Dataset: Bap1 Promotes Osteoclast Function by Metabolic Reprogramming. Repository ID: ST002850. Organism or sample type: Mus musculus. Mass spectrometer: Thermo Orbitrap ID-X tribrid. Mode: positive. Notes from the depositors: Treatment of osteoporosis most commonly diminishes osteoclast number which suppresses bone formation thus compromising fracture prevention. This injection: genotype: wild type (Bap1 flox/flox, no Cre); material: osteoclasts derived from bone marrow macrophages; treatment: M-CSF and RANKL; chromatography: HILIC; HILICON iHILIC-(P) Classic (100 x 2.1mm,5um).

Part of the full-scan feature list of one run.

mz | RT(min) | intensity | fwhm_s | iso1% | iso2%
124.087 | 0.17 | 6.3e5 | 23 | - | -
74.096 | 0.20 | 5.0e5 | 11 | 5 | -
122.096 | 0.20 | 3.8e5 | 21 | - | -
123.055 | 0.20 | 2.2e5 | 21 | - | -
144.982 | 0.23 | 5.3e5 | 21 | 4 | 40
92.037 | 0.36 | 8.5e5 | 30 | 5 | -
98.071 | 0.36 | 2.3e5 | 27 | - | -
212.095 | 0.39 | 5.2e5 | 17 | - | -
144.982 | 0.71 | 3.2e5 | 13 | - | -
92.037 | 0.74 | 8.2e5 | 21 | - | -
212.095 | 0.74 | 5.2e5 | 24 | 7 | 4
124.087 | 0.74 | 2.5e5 | 11 | - | -
884.543 | 0.83 | 8.9e5 | 8 | 57 | -
886.558 | 0.83 | 8.8e5 | 8 | 59 | -
492.324 | 0.83 | 5.9e5 | 8 | 28 | -
792.575 | 0.83 | 4.4e5 | 8 | 47 | -
860.543 | 0.83 | 4.2e5 | 8 | 57 | -
862.558 | 0.83 | 4.0e5 | 8 | 51 | -
864.574 | 0.83 | 2.0e5 | 8 | 59 | -
838.559 | 0.86 | 2.4e6 | 10 | 50 | -
836.543 | 0.86 | 1.4e6 | 10 | 51 | -
812.544 | 0.86 | 7.9e5 | 10 | 45 | -
766.559 | 0.86 | 5.3e5 | 8 | 48 | -
814.558 | 0.86 | 4.8e5 | 10 | 49 | -
790.559 | 0.86 | 3.9e5 | 12 | 52 | -
813.575 | 0.86 | 3.0e5 | 8 | 39 | 77
330.246 | 0.86 | 2.4e5 | 8 | 21 | -
796.568 | 0.86 | 2.3e5 | 8 | - | -
339.289 | 0.86 | 2.2e5 | 8 | 21 | -
385.274 | 0.86 | 2.0e5 | 8 | 28 | -
810.528 | 0.86 | 2.0e5 | 10 | 44 | -
770.552 | 0.86 | 1.9e5 | 8 | 16 | -
904.590 | 0.88 | 1.2e6 | 8 | 55 | 18
902.575 | 0.88 | 6.0e5 | 10 | 59 | -
788.544 | 0.88 | 3.3e5 | 10 | 46 | -
363.220 | 0.88 | 2.6e5 | 7 | 27 | -
511.303 | 0.88 | 2.3e5 | 7 | 31 | -
876.559 | 0.88 | 1.9e5 | 8 | 61 | -
367.132 | 0.91 | 2.2e6 | 7 | 18 | 4
359.164 | 0.91 | 7.4e5 | 7 | 23 | -
344.254 | 0.91 | 3.6e5 | 7 | - | -
358.270 | 0.91 | 3.4e5 | 7 | 16 | -
718.414 | 0.91 | 3.0e5 | 7 | - | -
309.127 | 0.94 | 9.4e5 | 12 | - | -
475.292 | 0.94 | 5.6e5 | 8 | 23 | -
415.255 | 0.94 | 2.5e5 | 7 | - | -
486.329 | 0.94 | 2.2e5 | 7 | - | -
484.277 | 0.94 | 2.0e5 | 7 | - | -
415.292 | 0.94 | 1.9e5 | 10 | - | -
789.451 | 0.97 | 2.8e6 | 8 | 44 | 10
526.314 | 0.97 | 6.9e5 | 7 | 27 | -
323.109 | 0.97 | 3.8e5 | 10 | - | -
316.223 | 0.97 | 3.3e5 | 12 | - | -
512.344 | 0.97 | 2.0e5 | 7 | 28 | -
226.180 | 0.99 | 8.0e5 | 7 | - | -
302.171 | 0.99 | 4.8e5 | 7 | - | -
244.191 | 0.99 | 3.3e5 | 8 | - | -
531.408 | 1.02 | 1.3e8 | 5 | 32 | 5
680.480 | 1.02 | 1.3e7 | 5 | 48 | -
419.229 | 1.02 | 1.2e7 | 7 | 20 | 3
750.543 | 1.02 | 7.1e6 | 7 | 46 | 25
724.528 | 1.02 | 6.4e6 | 7 | 40 | 8
663.454 | 1.02 | 4.6e6 | 5 | 46 | -
564.429 | 1.02 | 4.5e6 | 5 | 31 | -
768.554 | 1.02 | 2.7e6 | 7 | 32 | -
792.553 | 1.02 | 2.6e6 | 7 | 50 | -
748.528 | 1.02 | 2.5e6 | 7 | 42 | -
766.538 | 1.02 | 2.3e6 | 7 | 48 | -
776.559 | 1.02 | 1.9e6 | 7 | 62 | -
589.461 | 1.02 | 1.7e6 | 5 | - | -
790.538 | 1.02 | 1.6e6 | 7 | 54 | -
774.543 | 1.02 | 1.5e6 | 7 | 77 | -
764.522 | 1.02 | 1.4e6 | 7 | 51 | -
604.385 | 1.02 | 1.3e6 | 7 | 39 | -
794.569 | 1.02 | 1.3e6 | 8 | 78 | -
173.478 | 1.02 | 1.2e6 | 8 | - | -
647.459 | 1.02 | 1.2e6 | 7 | - | -
740.523 | 1.02 | 1.0e6 | 7 | 26 | 13
722.511 | 1.02 | 1.0e6 | 7 | - | -
342.239 | 1.02 | 7.3e5 | 7 | - | -
288.192 | 1.02 | 6.4e5 | 7 | - | -
332.218 | 1.02 | 4.1e5 | 7 | - | -
413.276 | 1.02 | 4.0e5 | 8 | - | -
913.535 | 1.02 | 3.2e5 | 7 | - | -
366.202 | 1.02 | 2.8e5 | 13 | - | -
439.292 | 1.02 | 2.7e5 | 7 | - | -
738.544 | 1.02 | 2.6e5 | 8 | - | -
399.260 | 1.02 | 2.5e5 | 7 | - | -
362.171 | 1.02 | 2.5e5 | 12 | - | -
484.313 | 1.02 | 2.5e5 | 13 | - | -
123.080 | 1.02 | 2.5e5 | 10 | - | -
716.522 | 1.02 | 1.9e5 | 10 | - | -
132.102 | 1.02 | 1.9e5 | 12 | - | -
302.207 | 1.05 | 4.2e6 | 7 | 12 | -
338.213 | 1.05 | 2.4e6 | 8 | 38 | -
315.253 | 1.05 | 2.3e6 | 5 | 28 | -
371.316 | 1.05 | 2.1e6 | 7 | 23 | -
403.255 | 1.05 | 1.4e6 | 7 | - | -
675.419 | 1.05 | 8.0e5 | 8 | 35 | -
660.372 | 1.05 | 6.9e5 | 7 | 48 | -
